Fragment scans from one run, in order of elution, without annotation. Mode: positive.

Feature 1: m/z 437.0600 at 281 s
{408.2589, 1000} {335.0221, 766} {204.9920, 756} {95.0565, 694} {290.1056, 653} {310.0883, 602} {311.1130, 592} {204.9792, 547} {349.1983, 521} {202.1680, 510} {265.1176, 510} {302.1898, 490} {309.1851, 490} {189.1288, 480} {235.1379, 459} {231.0624, 449} {207.0669, 439} {288.0723, 429} {355.1256, 429} {220.0488, 419} {207.0764, 398} {420.2101, 398}

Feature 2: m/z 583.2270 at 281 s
{305.1057, 1000} {305.0938, 366} {251.1357, 123} {201.0909, 75} {123.1088, 70} {328.1492, 70} {353.1813, 68} {486.7297, 68} {126.0523, 65} {112.1174, 63} {523.2207, 63} {540.4679, 61} {397.2943, 55} {243.1020, 53} {496.2626, 53} {321.2163, 51} {458.1710, 51} {492.1885, 51} {302.1208, 49} {418.2708, 49} {297.1605, 48} {297.2209, 48}

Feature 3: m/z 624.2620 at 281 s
{382.2588, 1000} {364.2468, 671} {444.2138, 618} {290.2134, 305} {462.2312, 172} {365.2557, 138} {606.2771, 115} {383.2731, 106} {445.2244, 61} {309.2284, 59} {596.9792, 58} {383.2534, 53} {308.2310, 48} {373.1512, 36} {496.1444, 35} {265.1551, 32} {470.2724, 32} {581.2195, 32} {308.2172, 30}

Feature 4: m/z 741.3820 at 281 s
{741.3914, 1000} {737.1319, 23} {723.3658, 10} {513.0277, 7} {559.3666, 6} {292.1654, 6} {269.1993, 5}

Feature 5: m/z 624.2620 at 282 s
{382.2574, 1000} {364.2488, 854} {444.2154, 739} {290.2133, 366} {364.2654, 219} {383.2695, 186} {365.2543, 172} {445.2239, 168} {308.2230, 148} {606.2679, 147} {462.2246, 87} {291.2170, 79} {444.2412, 51} {607.2777, 51} {596.0908, 42} {382.2889, 36} {455.2155, 34} {540.3177, 32} {343.0485, 32} {438.2493, 32}

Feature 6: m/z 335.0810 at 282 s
{215.0551, 1000} {216.0540, 343} {114.0936, 299} {124.0292, 272} {129.0329, 259} {253.1559, 207} {252.1641, 199} {171.0852, 196} {164.0759, 194} {171.1540, 187} {307.0794, 186} {166.1281, 168} {208.0710, 162} {170.0955, 160} {210.1438, 139} {144.0689, 134} {153.0676, 123} {251.0589, 115} {122.0922, 107} {253.0999, 107} {278.2013, 107} {317.1400, 107}

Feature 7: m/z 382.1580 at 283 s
{364.2446, 1000} {100.1117, 380} {220.9629, 359} {364.2607, 359} {149.0272, 313} {220.9522, 258} {186.0827, 239} {204.9582, 222} {166.0639, 202} {195.1018, 173} {200.0858, 170} {282.1744, 170} {341.1211, 163} {285.2081, 153} {293.1654, 146} {220.9447, 143} {133.0965, 131} {147.0832, 123} {128.1120, 121} {226.2752, 121} {144.0553, 118} {84.0916, 118}

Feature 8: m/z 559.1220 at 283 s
{373.0368, 1000} {305.1083, 791} {362.1216, 694} {319.0848, 689} {146.0623, 678} {299.7474, 629} {448.2792, 629} {457.0891, 629} {319.0725, 613} {161.0320, 597} {171.1017, 581} {441.2492, 565} {231.1687, 516} {460.1172, 500} {153.0946, 484} {278.1800, 484} {127.0758, 468} {228.9937, 468} {450.1946, 468} {150.1028, 452} {187.0763, 452} {341.2563, 452}

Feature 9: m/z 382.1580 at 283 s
{364.2464, 1000} {220.9532, 740} {149.0311, 556} {176.9694, 443} {100.1142, 428} {346.1994, 397} {282.1179, 342} {150.0258, 323} {195.1565, 318} {365.2503, 298} {112.1161, 280} {121.1106, 258} {228.1357, 258} {121.0980, 248} {109.0678, 243} {219.1444, 243} {264.1519, 243} {337.0379, 243} {365.1640, 237} {153.0705, 233} {176.0551, 233} {148.9721, 228}

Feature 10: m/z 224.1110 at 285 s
{97.9688, 1000} {124.9066, 340} {96.9369, 313} {222.1347, 288} {138.9710, 253} {133.0700, 193} {124.8997, 155} {146.0546, 155} {146.0937, 155} {86.1048, 142} {169.0994, 125} {195.1227, 120} {179.0541, 112} {105.0718, 107} {110.9813, 107} {137.9662, 107} {130.0675, 107} {127.0539, 103} {142.9084, 103} {147.0806, 103} {168.0799, 103} {125.0634, 99}

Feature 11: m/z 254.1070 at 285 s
{137.0226, 1000} {126.0546, 760} {81.0724, 655} {145.0282, 610} {172.0618, 606} {145.0358, 561} {212.1147, 474} {122.0434, 314} {129.0723, 300} {108.0445, 293} {228.0748, 293} {107.0849, 286} {188.9938, 286} {83.0831, 265} {98.0569, 255} {95.0555, 237} {138.0380, 230} {153.0648, 230} {223.0951, 223} {116.9994, 216} {85.0496, 209} {239.1355, 209}

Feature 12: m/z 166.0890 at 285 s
{84.9640, 1000} {84.9585, 938} {139.0581, 290} {123.0900, 188} {55.0511, 158} {140.0570, 146} {141.0499, 84} {91.0532, 75} {124.0792, 75} {84.0436, 72} {79.0511, 63} {151.0513, 63} {55.0565, 59} {67.0406, 54} {81.0678, 54} {83.0882, 54} {84.0495, 54} {84.0733, 54} {97.0557, 54} {103.0583, 54}

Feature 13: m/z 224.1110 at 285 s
{97.9683, 1000} {96.9385, 497} {129.0738, 362} {181.0896, 362} {195.0952, 345} {224.1097, 274} {179.0930, 270} {137.9697, 261} {121.0670, 259} {56.9421, 253} {91.0566, 247} {67.0610, 230} {100.9293, 230} {69.0682, 224} {124.8948, 218} {97.9766, 184} {79.0552, 178} {148.0807, 172} {142.0486, 167} {107.0506, 161} {150.1036, 161} {95.0515, 144}

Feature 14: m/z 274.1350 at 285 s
{98.0249, 1000} {116.0348, 347} {83.0861, 103} {99.0312, 66} {147.1250, 65} {216.1229, 59} {55.0531, 55} {87.0468, 53} {205.0930, 53} {81.0711, 52} {171.1035, 48} {198.1188, 45} {180.0954, 44} {134.0425, 40} {198.1098, 40} {130.0591, 39} {70.0269, 37} {257.0009, 36} {71.0366, 35} {188.0660, 35} {247.1361, 35} {113.0262, 34}

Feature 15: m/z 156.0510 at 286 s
{128.0600, 1000} {128.0668, 826} {141.0683, 742} {115.0592, 550} {128.0530, 310} {78.0353, 305} {127.0544, 283} {115.0520, 279} {129.0710, 269} {78.0310, 246} {127.0643, 219} {80.0519, 141} {70.9472, 116} {105.0710, 116} {51.0189, 103} {104.0469, 103} {129.0763, 99} {114.0511, 94} {154.0630, 94} {142.0763, 86} {154.0733, 86} {79.0583, 81}

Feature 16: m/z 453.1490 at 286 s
{305.1567, 1000} {306.1566, 79} {435.2660, 64} {311.0745, 51} {306.1656, 42} {217.1081, 40} {270.2107, 37} {327.0788, 34} {217.0987, 32} {148.0814, 32}

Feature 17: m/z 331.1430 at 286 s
{270.2098, 1000} {180.1008, 117} {115.0986, 105} {124.1116, 102} {273.1692, 92} {180.1445, 90} {135.0372, 87} {150.0950, 79} {213.1546, 72} {270.1395, 70} {146.1026, 66} {144.1008, 64} {210.1442, 64} {232.0535, 63} {274.1715, 63} {315.0547, 60} {139.1216, 59} {189.1328, 55} {271.2028, 55} {291.1089, 55} {167.1554, 54} {249.1485, 54}

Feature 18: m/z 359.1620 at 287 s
{133.0892, 1000} {233.0698, 993} {89.0603, 741} {337.1532, 741} {277.0987, 723} {278.1376, 714} {145.9657, 608} {233.0880, 567} {249.8822, 539} {177.1158, 535} {359.1660, 478} {146.1261, 472} {240.1102, 426} {337.1685, 371} {202.1384, 364} {231.0882, 364} {324.1168, 350} {145.0206, 345} {133.0815, 343} {184.1062, 343} {83.0863, 329} {98.0994, 329}

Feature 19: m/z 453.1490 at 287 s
{305.1587, 1000} {270.2101, 70} {270.2201, 64} {306.1545, 54} {270.1982, 42} {306.1678, 41}

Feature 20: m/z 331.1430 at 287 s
{270.2142, 1000} {271.2108, 358} {199.1181, 225} {139.1234, 209} {270.1607, 204} {158.0805, 143} {212.2444, 143} {247.1687, 140} {313.2058, 140} {268.1433, 132} {249.0934, 121} {143.0897, 116} {191.1098, 116} {124.1170, 113} {166.0914, 110} {232.1355, 110} {178.0101, 107} {195.0380, 107} {239.1588, 105} {252.1909, 105} {145.0968, 102} {215.1329, 96}

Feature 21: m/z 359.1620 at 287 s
{196.0908, 1000} {277.1337, 709} {277.1060, 686} {89.0626, 611} {133.0861, 573} {183.0794, 513} {242.1344, 477} {138.1342, 460} {89.0569, 408} {337.1597, 389} {205.0933, 366} {84.0780, 365} {148.1198, 353} {132.0937, 348} {215.0564, 348} {341.2164, 348} {218.1214, 336} {93.0782, 330} {273.1235, 324} {218.1025, 318} {315.6643, 318} {193.0914, 301}

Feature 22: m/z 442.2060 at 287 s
{360.1571, 1000} {385.1859, 567} {273.1259, 435} {333.1511, 265} {425.2083, 251} {343.1279, 227} {425.2239, 199} {327.0882, 151} {361.1642, 142} {274.1243, 139} {229.1500, 94} {251.0949, 92} {187.0990, 91} {255.1119, 88} {283.1039, 87} {306.1632, 84} {217.1173, 80} {177.1005, 78} {168.1394, 77} {315.1370, 76} {339.2773, 74} {279.0528, 73}

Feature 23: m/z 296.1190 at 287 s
{214.0927, 1000} {214.0837, 681} {215.0890, 271} {123.0803, 168} {162.1140, 163} {131.0885, 161} {213.0983, 161} {123.0873, 146} {124.0836, 139} {197.0436, 126} {105.0688, 122} {267.2290, 117} {170.0907, 105} {169.0386, 98} {196.1430, 93} {258.2102, 87} {182.1642, 82} {214.1288, 82} {135.0461, 80} {171.0941, 80} {98.0951, 78} {211.0643, 78}

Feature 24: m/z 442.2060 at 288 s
{360.1550, 1000} {333.1484, 382} {273.1212, 264} {343.1302, 255} {425.2130, 201} {385.1833, 185} {424.2202, 169} {273.1360, 160} {271.0496, 130} {309.6909, 126} {318.1873, 126} {297.1402, 125} {173.1035, 104} {344.1341, 97} {436.3122, 96} {442.2015, 94} {333.1638, 79} {315.1287, 78} {121.0211, 76} {274.1353, 76} {343.0959, 75} {361.1664, 73}

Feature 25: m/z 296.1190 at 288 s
{214.0880, 1000} {123.0812, 429} {215.0881, 136} {108.0873, 120} {176.1142, 118} {133.1054, 112} {280.1492, 104} {137.1005, 100} {169.1069, 96} {225.0644, 96} {250.1425, 90} {146.1032, 86} {98.1010, 80} {152.1107, 76} {152.0432, 74} {215.1195, 74} {125.0655, 72} {127.0023, 72} {96.0502, 66} {144.0441, 66} {139.1124, 64} {231.1098, 64}

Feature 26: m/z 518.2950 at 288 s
{87.0448, 1000} {133.0872, 447} {89.0632, 210} {469.2283, 149} {281.0692, 144} {501.1695, 131} {144.0683, 124} {234.1226, 117} {482.2261, 115} {131.0777, 113} {501.2566, 103} {352.2007, 101} {509.8982, 99} {419.0937, 98} {149.0266, 90} {69.0632, 89} {177.1153, 89} {392.1912, 89} {501.2803, 87} {276.7219, 85} {502.3008, 78} {518.2913, 78}

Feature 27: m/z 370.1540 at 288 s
{289.1534, 1000} {220.1012, 882} {174.1477, 656} {296.1068, 559} {133.0912, 484} {294.1480, 484} {336.3755, 484} {216.1421, 473} {174.1321, 430} {214.1519, 419} {288.1180, 419} {147.0821, 409} {189.0989, 409} {208.1154, 409} {252.2045, 409} {297.1324, 409} {166.1253, 398} {353.2435, 398} {253.1700, 387} {250.1156, 376} {181.0468, 365} {366.0991, 365}

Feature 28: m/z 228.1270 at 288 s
{182.1549, 1000} {100.0740, 593} {111.0437, 512} {118.0765, 206} {146.0767, 202} {118.0622, 176} {146.0840, 164} {83.0849, 146} {119.0667, 134} {183.1583, 120} {100.0826, 106} {128.0754, 99} {145.0825, 84} {119.0752, 77} {98.0607, 76} {72.0825, 74} {147.0872, 59} {213.1608, 54} {201.1404, 53} {145.0727, 50} {95.0838, 48} {110.0667, 48}

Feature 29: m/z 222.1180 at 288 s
{140.0723, 1000} {122.0600, 234} {94.0699, 158} {141.0719, 102} {80.0521, 95} {147.0822, 80} {100.0874, 77} {122.0693, 75} {97.0515, 75} {171.1105, 74} {204.1229, 70} {131.0862, 69} {134.1093, 66} {119.0923, 64} {94.0620, 62} {122.9835, 61} {148.1165, 59} {111.0504, 54} {93.9882, 48} {97.9639, 44} {135.0495, 44} {78.0358, 43}

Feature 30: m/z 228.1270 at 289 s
{100.0759, 1000} {182.1543, 731} {111.0467, 715} {118.0671, 291} {146.0799, 269} {145.0789, 208} {119.0686, 197} {128.0776, 112} {83.0730, 96} {100.1154, 88} {98.0616, 87} {83.0880, 82} {145.0723, 78} {145.0882, 75} {93.0610, 70} {82.0685, 69} {72.0786, 61} {183.1645, 60} {147.0913, 58} {72.0835, 58} {119.0623, 56} {156.0868, 53}

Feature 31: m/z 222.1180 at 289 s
{140.0720, 1000} {94.0675, 212} {122.0602, 170} {204.1178, 113} {105.0703, 92} {97.0523, 90} {80.0536, 67} {96.0443, 62} {83.0824, 55} {83.0887, 53} {162.0919, 51} {132.0806, 49} {122.0676, 48} {107.0846, 47} {112.0764, 47} {123.0691, 47} {141.0712, 46} {147.0156, 45} {204.1010, 45} {55.0522, 44} {85.0311, 44} {55.0565, 40}

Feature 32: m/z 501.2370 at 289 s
{457.0790, 1000} {207.0735, 885} {279.0907, 675} {140.0432, 663} {416.2727, 590} {177.1090, 578} {211.1479, 578} {357.2213, 566} {373.0935, 566} {134.0897, 530} {159.1021, 530} {249.1119, 518} {87.0475, 482} {299.0583, 470} {444.8162, 470} {243.1369, 458} {363.2579, 458} {290.0342, 446} {231.0189, 434} {162.0553, 422} {331.0758, 409} {280.0770, 398}

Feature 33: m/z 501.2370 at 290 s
{103.0416, 1000} {89.0651, 400} {419.1875, 394} {367.2846, 365} {293.1848, 335} {473.2266, 335} {483.3202, 312} {133.0842, 282} {460.2233, 276} {112.1072, 271} {112.1149, 271} {331.1050, 265} {149.0239, 253} {98.0962, 247} {483.2345, 247} {129.1022, 241} {207.0659, 235} {235.1038, 235} {340.2219, 229} {419.1217, 229} {211.1271, 224} {341.2500, 224}

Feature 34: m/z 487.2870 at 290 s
{133.0883, 1000} {89.0595, 878} {133.0807, 467} {177.1181, 359} {112.1172, 237} {96.0869, 226} {81.0697, 198} {305.1025, 196} {306.1674, 190} {184.1580, 184} {341.2445, 182} {186.0978, 176} {320.2425, 170} {441.0289, 159} {487.2847, 151} {99.0850, 148} {229.0580, 148} {143.1100, 147} {143.1028, 129} {239.0580, 128} {239.1498, 128} {302.0826, 128}

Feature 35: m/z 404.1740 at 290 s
{207.0618, 1000} {149.0259, 934} {347.1430, 825} {207.0748, 783} {386.2447, 776} {215.0881, 547} {193.0648, 537} {87.0518, 527} {289.1557, 517} {387.2059, 517} {168.1437, 497} {325.1447, 487} {186.0726, 447} {135.1159, 428} {193.0526, 428} {259.0653, 417} {168.0289, 408} {288.2231, 398} {112.1079, 368} {258.1594, 358} {360.1522, 358} {262.1533, 348}

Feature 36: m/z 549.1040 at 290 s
{301.0710, 1000} {301.0875, 277} {463.1182, 175} {463.1390, 108} {302.0730, 104} {150.0383, 37} {464.1546, 34} {100.1221, 31} {326.2835, 31}

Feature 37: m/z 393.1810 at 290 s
{153.1382, 1000} {273.0997, 826} {273.0900, 370} {215.0524, 350} {215.0624, 322} {312.1255, 178} {215.0391, 173} {96.0855, 165} {252.1654, 142} {334.1807, 137} {309.0958, 131} {162.1004, 129} {305.1696, 124} {149.0188, 121} {305.1859, 119} {350.2558, 113} {189.0596, 108} {289.1283, 108} {208.0646, 103} {253.1040, 103} {289.1004, 103} {69.0377, 101}

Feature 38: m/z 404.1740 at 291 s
{149.0275, 1000} {387.1560, 800} {159.1201, 739} {239.1765, 722} {193.0550, 688} {259.1437, 576} {288.2248, 533} {333.1349, 499} {305.1863, 404} {233.1535, 344} {343.1499, 344} {360.2759, 344} {138.0455, 327} {239.1129, 309} {196.9734, 292} {263.1330, 284} {299.1598, 284} {131.0794, 275} {299.1869, 275} {305.0743, 275} {313.2002, 267} {163.1156, 258}

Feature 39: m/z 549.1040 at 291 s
{301.0687, 1000} {463.1281, 219} {302.0791, 154} {302.0646, 75} {184.0753, 65} {478.3448, 63} {301.0999, 44} {444.0331, 41} {268.0957, 40} {259.0644, 33} {366.2454, 32} {503.1846, 32} {509.2339, 32} {112.1143, 31} {432.1591, 31} {463.1084, 31} {343.0860, 30} {531.2637, 30}

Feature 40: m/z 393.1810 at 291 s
{273.0957, 1000} {153.1362, 537} {215.0528, 350} {153.1436, 295} {294.1402, 166} {317.1055, 164} {273.1104, 158} {194.0943, 144} {146.0642, 141} {293.1560, 141} {311.2133, 141} {252.1032, 137} {114.0990, 135} {210.1542, 135} {219.0986, 133} {335.1191, 133} {149.0266, 128} {107.0919, 126} {189.0245, 121} {72.0824, 119} {98.1004, 108} {124.1224, 103}

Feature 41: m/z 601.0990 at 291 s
{557.1292, 1000} {353.0640, 321} {558.1301, 144} {227.0602, 139} {558.1493, 112} {271.0411, 93} {475.1310, 89} {516.1169, 78} {502.7577, 75} {515.1169, 72} {221.1193, 66} {353.0831, 66} {273.1584, 62} {323.1664, 57} {558.1030, 52} {271.0565, 51} {475.2094, 50} {451.2239, 49} {363.1154, 45} {592.7882, 43} {403.4812, 42} {348.2680, 40}

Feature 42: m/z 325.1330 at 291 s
{197.0818, 1000} {237.1099, 845} {179.1190, 828} {107.0863, 819} {95.0822, 793} {145.1111, 785} {290.2659, 776} {179.1052, 681} {159.1208, 593} {307.1566, 581} {183.1180, 578} {125.0938, 517} {221.0527, 517} {189.1068, 500} {238.8952, 500} {110.1020, 492} {322.0699, 474} {128.0738, 448} {152.1090, 440} {108.0313, 431} {139.0326, 431} {167.1096, 422}

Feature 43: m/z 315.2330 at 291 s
{254.2127, 1000} {255.2184, 128} {197.1562, 119} {175.1126, 104} {183.0806, 98} {133.1043, 89} {287.0714, 68} {95.0870, 59} {196.1756, 57} {144.0801, 57} {198.0923, 55} {83.0874, 54} {233.1288, 53} {133.0957, 51} {109.1023, 50} {300.0692, 50} {256.1385, 47} {201.1760, 44} {108.0862, 43} {97.0695, 43} {217.1235, 42} {254.1904, 40}

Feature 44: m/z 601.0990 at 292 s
{557.1276, 1000} {271.0549, 378} {558.1290, 226} {207.0756, 193} {113.0634, 139} {353.0608, 132} {184.0730, 109} {584.3541, 109} {497.2168, 106} {265.1438, 98} {565.3865, 98} {72.0434, 92} {443.5343, 92} {174.1528, 90} {281.2361, 90} {578.7442, 90} {398.1430, 87} {359.8979, 84} {167.0379, 82} {456.6873, 82} {469.2220, 82} {521.6531, 82}

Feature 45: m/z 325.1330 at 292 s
{307.1514, 1000} {145.1008, 850} {107.0909, 830} {217.1621, 775} {215.1807, 757} {189.1709, 738} {226.0604, 710} {121.1019, 654} {237.1127, 654} {143.1081, 645} {107.0847, 607} {148.1174, 588} {152.1061, 579} {159.1302, 570} {135.0896, 560} {212.1592, 560} {239.0950, 560} {147.1272, 551} {198.1489, 544} {131.0935, 542} {141.0516, 542} {209.1671, 542}

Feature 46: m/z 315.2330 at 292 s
{254.2159, 1000} {133.1038, 206} {255.2147, 115} {228.1601, 112} {234.1499, 100} {134.0622, 99} {95.0932, 93} {285.0434, 91} {297.1821, 76} {244.1508, 75} {298.1186, 75} {136.0878, 73} {95.0841, 72} {192.1417, 70} {200.1494, 69} {186.0578, 66} {273.1042, 61} {197.1508, 60} {251.2479, 60} {156.1091, 58} {175.1199, 55} {196.1858, 55}

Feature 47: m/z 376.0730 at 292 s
{229.0489, 1000} {149.0236, 902} {171.0061, 575} {207.0654, 552} {185.0589, 65} {185.0727, 63} {121.0293, 60} {294.2090, 60} {230.0488, 55} {230.0581, 52} {127.0146, 50} {150.0343, 43} {253.0599, 42} {230.0659, 42} {150.0250, 40} {276.1665, 40} {258.1675, 38} {276.7322, 38} {233.1312, 38} {235.0819, 38} {249.1642, 36} {172.0057, 32}

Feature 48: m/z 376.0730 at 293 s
{229.0483, 1000} {149.0240, 722} {207.0670, 458} {171.0051, 268} {171.0225, 58} {230.0515, 57} {359.1266, 46} {127.0209, 37} {221.0504, 31} {150.0273, 31}

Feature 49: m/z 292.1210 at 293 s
{129.0653, 1000} {210.1507, 532} {211.1451, 527} {192.1802, 525} {211.1527, 417} {179.0370, 336} {193.1861, 281} {135.0619, 208} {247.1355, 196} {150.0969, 183} {192.1371, 180} {275.1274, 178} {107.0858, 165} {167.1115, 156} {193.1721, 153} {201.0639, 153} {129.0740, 149} {101.0805, 147} {200.1158, 141} {212.0369, 122} {210.1363, 122} {106.0664, 116}

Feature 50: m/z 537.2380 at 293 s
{207.0610, 1000} {362.1726, 910} {421.1149, 910} {290.2204, 832} {520.2431, 730} {446.2843, 663} {151.0883, 618} {265.1072, 510} {149.0324, 472} {479.2300, 457} {435.1191, 449} {370.2343, 438} {446.3012, 427} {520.1768, 416} {477.1949, 404} {230.1136, 393} {350.1634, 382} {372.2464, 382} {322.1934, 371} {371.1387, 371} {365.1168, 360} {462.9181, 360}

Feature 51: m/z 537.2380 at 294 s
{537.2393, 1000} {383.2682, 385} {229.0497, 245} {479.2524, 185} {365.2577, 171} {291.2177, 157} {359.1115, 153} {347.1889, 150} {492.3829, 112} {215.0557, 105} {305.1187, 105} {403.0928, 100} {464.8450, 98} {492.1904, 96} {518.2721, 89} {189.0431, 87} {218.1150, 87} {229.0585, 87} {257.0776, 87} {479.2408, 82} {325.1649, 80} {351.1808, 80}

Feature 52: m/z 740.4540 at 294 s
{133.0859, 1000} {723.4374, 671} {177.1131, 520} {89.0608, 424} {740.4649, 300} {131.0688, 208} {724.4456, 187} {485.3056, 145} {221.1334, 129} {265.1670, 125} {219.1215, 112} {175.0988, 111} {309.1959, 97} {372.4221, 97} {131.0807, 86} {161.1226, 86} {398.1190, 85} {87.0466, 82} {692.7847, 71} {397.2463, 68} {89.0536, 67} {641.4372, 62}

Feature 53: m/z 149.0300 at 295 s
{77.0378, 1000} {105.0334, 920} {77.0444, 414} {105.0728, 279} {91.0554, 136} {103.0537, 126} {132.0495, 114} {103.0177, 81} {95.0845, 72} {131.0642, 67} {106.0620, 59} {78.0389, 54} {121.0580, 54} {97.9960, 49} {108.0423, 47}

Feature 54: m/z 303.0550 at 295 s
{222.1487, 1000} {129.0195, 890} {204.1389, 271} {111.0112, 258} {139.0042, 184} {105.0703, 171} {244.1354, 158} {139.0403, 146} {129.0290, 144} {263.1266, 144} {275.1533, 141} {263.1023, 136} {121.0887, 127} {139.0518, 114} {203.1224, 111} {91.0530, 110} {139.0115, 110} {258.1595, 110} {205.1337, 102} {168.0472, 100} {186.0952, 100} {143.0923, 96}

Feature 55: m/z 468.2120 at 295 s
{184.0732, 1000} {104.1072, 365} {104.1134, 77} {450.2334, 42}

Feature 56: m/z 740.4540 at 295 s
{133.0868, 1000} {723.4301, 542} {89.0623, 384} {740.4557, 263} {724.4474, 253} {177.1160, 242} {221.1423, 227} {177.1080, 208} {131.0726, 150} {309.1920, 143} {89.0553, 91} {353.2213, 86} {178.1204, 81} {175.1080, 80} {441.2821, 69} {265.1577, 58} {504.3173, 48} {421.1197, 46} {459.2818, 42} {679.4370, 42} {175.0992, 39} {573.3696, 34}

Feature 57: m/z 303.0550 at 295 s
{222.1476, 1000} {129.0191, 453} {139.0057, 324} {129.0260, 293} {111.0030, 187} {121.0475, 165} {111.0094, 145} {176.1161, 145} {257.2133, 131} {204.1339, 125} {244.1285, 121} {222.1149, 115} {244.1423, 113} {198.1310, 99} {135.0807, 91} {197.1401, 91} {218.1900, 89} {139.0515, 85} {194.1304, 83} {139.0137, 82} {205.1256, 78} {163.1081, 74}

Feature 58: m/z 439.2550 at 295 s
{256.2291, 1000} {238.2175, 673} {257.2279, 163} {239.2247, 97} {238.2315, 84} {421.1747, 53} {301.1731, 48} {194.1293, 47} {145.0542, 46} {295.1536, 43} {254.2171, 41} {241.1299, 41} {379.1627, 39} {422.2268, 36} {76.0821, 35} {136.0856, 35} {239.2400, 34} {293.1088, 32} {198.1603, 30}

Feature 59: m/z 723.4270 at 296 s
{133.0858, 1000} {89.0585, 618} {177.1110, 202} {89.0660, 195} {175.1013, 122} {87.0455, 102} {177.0912, 95} {723.4328, 93} {563.4743, 88} {131.0717, 85} {265.1638, 81} {387.9627, 81} {666.7095, 71} {244.1254, 69} {270.1988, 69} {566.7350, 69} {442.8227, 63} {355.1712, 61} {565.2670, 61} {572.3817, 61} {219.1385, 59} {112.0823, 51}

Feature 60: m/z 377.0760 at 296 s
{207.0669, 1000} {149.0257, 979} {230.0479, 212} {208.0707, 171} {143.1172, 160} {337.1322, 156} {295.1739, 121} {114.0912, 95} {360.1880, 95} {318.2080, 90} {133.1017, 87} {210.0751, 82} {332.2904, 77} {230.0603, 74} {112.1136, 72} {219.1441, 68} {359.2331, 68} {172.0089, 67} {224.1322, 67} {253.0885, 67} {193.0597, 65} {246.0790, 65}

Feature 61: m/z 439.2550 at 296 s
{256.2283, 1000} {238.2131, 286} {257.2317, 243} {85.0321, 152} {238.2275, 142} {115.0409, 94} {421.2850, 93} {254.2121, 79} {223.0961, 73} {112.1164, 73} {197.1067, 63} {85.0274, 60} {150.0278, 54} {133.0520, 52} {105.0365, 49} {174.1562, 47} {311.2392, 47} {353.2637, 43} {254.1078, 41} {114.0867, 39} {97.0251, 38} {208.1374, 36}

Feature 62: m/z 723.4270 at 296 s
{133.0873, 1000} {89.0609, 377} {177.1153, 278} {175.1010, 208} {692.3028, 96} {437.0689, 96} {625.2529, 89} {548.3482, 78} {265.1652, 76} {175.0894, 69} {651.3396, 69} {131.0681, 65} {434.1745, 63} {239.1507, 61} {368.1704, 61} {417.0785, 61} {507.1844, 61} {509.8830, 59} {663.6253, 59} {557.3252, 56} {644.4718, 52} {373.0067, 50}

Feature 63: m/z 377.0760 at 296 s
{149.0225, 1000} {207.0667, 662} {149.0319, 210} {204.0314, 193} {295.1661, 187} {153.0298, 175} {100.1153, 167} {230.0482, 166} {101.0285, 164} {336.1559, 140} {223.1451, 138} {296.1797, 131} {112.1079, 127} {172.0075, 122} {306.1354, 118} {275.1699, 115} {269.0577, 109} {320.0883, 109} {186.0728, 107} {229.0937, 102} {263.1391, 100} {306.1144, 100}

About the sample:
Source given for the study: cover crops
Preparation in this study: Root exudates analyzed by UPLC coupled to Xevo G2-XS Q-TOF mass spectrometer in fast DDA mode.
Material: root exudate
Dataset: CoverCrop RootExudates LCMS/MS DDA
